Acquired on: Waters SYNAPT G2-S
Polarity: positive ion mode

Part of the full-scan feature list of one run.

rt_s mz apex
75 663.4505 5.4e5
75 721.5036 3.5e5
75 701.4066 2.2e5
75 607.3862 6.7e4
75 685.4322 4.0e4
75 750.5191 1.1e4
80 269.2259 2.5e4
80 523.3013 2.5e4
80 479.2751 2.3e4
80 195.1221 1.7e4
80 285.2207 1.5e4
80 284.2942 1.1e4
80 430.2420 1.0e4
80 301.2161 1.0e4
80 311.2366 1.0e4
80 123.1170 8.6e3
84 423.3298 1.1e5
84 425.1354 2.7e4
84 611.3522 1.9e4
84 783.4934 1.4e4
84 133.0859 1.3e4
84 303.2310 1.3e4
84 337.2728 9.7e3
84 567.3271 9.4e3
84 177.1118 8.7e3
84 105.0699 8.1e3
89 637.3892 9.8e4
89 345.2046 4.2e4
89 309.2202 2.2e4
89 444.3814 1.6e4
89 167.9934 1.4e4
93 282.2784 4.2e4
93 126.0217 1.3e4
93 623.5009 9.3e3
93 489.3175 8.5e3
96 332.3303 1.6e5
96 360.3610 3.0e4
96 268.2631 9.4e3
101 284.3306 6.8e4
101 319.1937 9.8e3
